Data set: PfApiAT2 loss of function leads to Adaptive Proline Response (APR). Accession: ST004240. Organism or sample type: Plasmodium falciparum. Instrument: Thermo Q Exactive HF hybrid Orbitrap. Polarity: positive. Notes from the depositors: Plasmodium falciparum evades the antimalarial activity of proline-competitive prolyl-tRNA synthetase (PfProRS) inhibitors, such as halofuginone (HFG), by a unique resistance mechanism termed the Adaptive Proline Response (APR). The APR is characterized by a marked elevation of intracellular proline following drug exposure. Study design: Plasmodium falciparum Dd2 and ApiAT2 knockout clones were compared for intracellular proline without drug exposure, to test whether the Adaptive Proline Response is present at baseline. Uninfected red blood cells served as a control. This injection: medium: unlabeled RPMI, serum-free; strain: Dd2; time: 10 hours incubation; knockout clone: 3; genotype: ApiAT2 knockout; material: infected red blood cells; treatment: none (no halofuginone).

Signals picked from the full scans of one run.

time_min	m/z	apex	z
3.65	214.080	2.9e5	-
3.66	339.289	1.0e6	1
3.66	118.065	6.9e5	-
3.66	636.555	4.9e5	1
3.66	186.230	4.6e5	-
3.66	123.081	4.1e5	-
3.66	504.323	4.1e5	-
3.66	640.587	3.6e5	1
3.66	634.539	3.6e5	1
3.66	660.555	3.5e5	1
3.67	274.176	3.2e5	-
3.67	638.571	7.5e5	1
3.67	612.555	5.7e5	1
3.68	74.096	2.1e6	-
3.68	108.081	1.8e6	-
3.68	339.344	7.1e5	1
3.68	313.273	4.7e5	1
3.68	186.213	5.9e5	-
3.68	102.128	2.9e5	-
3.70	74.096	2.1e6	-
3.72	81.053	7.4e5	-
3.73	108.081	2.2e6	-
3.73	186.214	6.8e5	-
3.73	100.076	3.6e5	-
3.76	81.053	5.7e5	-
3.77	130.159	2.4e6	-
3.78	118.065	7.4e5	-
3.78	170.081	6.0e5	-
3.80	118.065	7.2e5	-
3.81	130.159	2.9e6	-
3.81	265.003	6.7e5	-
3.81	74.096	2.4e6	-
3.81	123.056	2.0e6	-
3.81	186.230	5.9e5	-
3.81	113.035	5.6e5	-
3.81	760.583	2.9e5	-
3.82	187.218	3.5e5	-
3.82	104.107	3.4e5	-
3.83	672.181	3.0e5	1
3.84	80.948	3.7e5	-
3.85	186.213	7.6e5	-
3.85	186.210	3.1e5	-
3.86	125.090	3.1e5	-
3.88	717.200	1.5e6	1
3.88	107.070	3.3e5	-
3.89	700.172	4.8e5	-
3.89	699.165	3.8e5	-
3.90	186.215	6.7e5	-
3.90	187.218	3.7e5	-
3.92	118.065	9.0e5	-
3.92	187.218	3.7e5	-
3.93	80.948	3.3e5	-
3.94	89.060	3.4e5	-
3.94	653.142	2.8e5	-
3.97	618.155	1.7e6	1
3.97	118.065	7.8e5	-
3.97	614.180	4.8e5	-
3.97	108.081	2.7e6	-
3.97	74.096	1.9e6	-
3.97	186.214	1.0e6	-
3.97	654.130	8.4e5	1
3.98	187.218	4.0e5	-
3.99	151.096	1.5e6	-
3.99	80.948	3.4e5	-
3.99	80.049	6.3e5	-
3.99	187.218	3.9e5	-
3.99	195.070	2.9e5	-
4.00	671.181	7.0e5	-
4.00	113.035	3.1e5	-
4.01	186.228	7.0e5	-
4.02	664.161	3.2e5	-
4.03	74.097	1.5e6	-
4.05	74.096	2.0e6	-
4.05	80.049	4.7e5	-
4.05	123.081	2.8e5	-
4.06	186.215	8.7e5	-
4.06	187.218	4.7e5	-
4.06	80.948	3.6e5	-
4.07	214.080	3.0e5	-
4.09	80.049	3.7e5	-
4.09	186.213	9.9e5	-
4.10	74.096	1.7e6	-
4.10	80.948	3.8e5	-
4.12	108.081	3.0e6	-
4.16	760.583	6.0e5	1
4.16	686.158	3.6e5	1
4.16	83.576	3.4e5	-
4.16	648.164	2.8e5	1
4.17	669.179	2.3e6	-
4.17	186.213	1.0e6	-
4.17	703.184	9.1e5	1
4.17	109.084	3.3e5	-
4.17	186.235	2.9e5	-
4.17	187.218	5.4e5	-
4.18	118.065	8.4e5	-
4.19	125.090	2.9e5	-
4.20	74.096	2.2e6	-
4.20	131.162	6.4e5	-
4.20	187.218	5.4e5	-
4.21	214.180	5.4e5	-
4.22	187.218	4.9e5	-
4.24	131.162	7.2e5	-
4.24	187.218	6.7e5	-
4.24	653.142	3.2e5	-
4.24	98.512	3.1e5	-
4.27	654.149	3.3e5	-
4.28	192.051	3.1e5	-
4.28	74.096	2.0e6	-
4.28	652.151	1.0e6	1
4.28	614.180	5.1e5	-
4.29	186.213	1.4e6	-
4.29	697.210	4.1e5	1
4.29	670.183	9.0e5	-
4.29	671.177	7.5e5	-
4.30	195.123	2.5e6	-
4.31	217.105	3.9e5	-
4.32	186.213	1.3e6	-
4.33	214.079	3.4e5	-
4.34	314.091	2.8e6	-
4.34	74.096	2.2e6	-
4.34	186.228	1.0e6	-
4.34	213.087	2.9e5	-
4.34	136.062	2.9e5	-
4.35	315.095	3.2e5	-
4.35	118.065	9.1e5	-
4.37	186.213	1.3e6	-
4.38	74.096	2.8e6	-
4.38	298.096	1.7e6	-
4.39	760.582	4.1e5	-
4.40	214.079	3.4e5	-
4.41	74.096	2.4e6	-
4.41	186.214	1.4e6	-
4.42	74.096	2.6e6	-
4.42	206.081	3.5e5	-
4.43	186.230	1.7e6	-
4.43	187.218	8.4e5	-
4.43	124.087	3.0e6	-
4.43	339.118	6.7e5	1
4.44	153.040	4.4e5	-
4.44	760.583	3.6e5	-
4.44	353.047	3.7e5	1
4.45	74.096	2.2e6	-
4.46	334.326	7.2e5	-
4.46	80.948	5.1e5	-
4.46	214.079	3.3e5	-
4.51	118.065	1.2e6	-
4.51	83.060	4.0e5	-
4.52	214.100	3.4e5	-
4.53	124.087	2.6e6	-
4.53	550.628	3.0e5	-
4.54	186.214	2.1e6	-
4.54	139.050	4.3e5	-
4.55	760.583	2.8e5	-
4.55	186.230	2.0e6	-
4.55	74.096	2.6e6	-
4.55	190.071	7.8e5	-
4.56	104.107	3.7e5	-
4.57	186.213	2.1e6	-
4.57	214.079	3.7e5	-
4.57	148.060	2.8e5	-
4.58	187.218	1.1e6	-
4.58	139.050	3.8e5	-
4.58	335.334	3.3e5	-
4.58	215.088	2.8e5	-
4.60	172.060	4.0e5	-
4.60	74.096	2.9e6	-
4.60	186.213	2.8e6	-
4.60	186.214	2.6e6	-
4.60	130.050	1.1e6	-
4.60	338.341	6.0e5	1
4.60	170.154	2.9e5	-
4.61	186.229	2.0e6	-
4.63	298.346	3.6e5	-
4.63	331.303	2.8e5	-
4.63	160.023	3.6e5	-
4.64	83.576	8.6e5	-
4.64	530.233	5.7e5	1
4.64	362.341	7.8e5	-
4.65	217.088	3.5e5	-
4.65	220.081	5.4e5	-
4.65	326.378	4.3e5	-
4.65	312.361	2.8e5	-
4.66	599.502	5.0e5	-
4.66	600.506	3.2e5	-
4.66	187.218	1.5e6	-
4.66	83.576	1.2e6	-
4.66	388.393	4.4e5	-
4.67	242.284	6.8e5	1
4.67	270.315	6.6e5	-
4.67	601.518	7.7e5	1
4.67	603.533	4.6e5	1
4.67	348.325	3.0e5	-
4.67	83.827	2.9e5	-
4.67	360.362	9.0e5	1
4.67	86.096	6.3e5	-
4.67	439.191	3.0e5	-
4.68	118.065	1.2e6	-
4.69	350.305	8.6e5	-
4.69	182.081	5.7e5	-
4.69	359.305	3.6e5	-
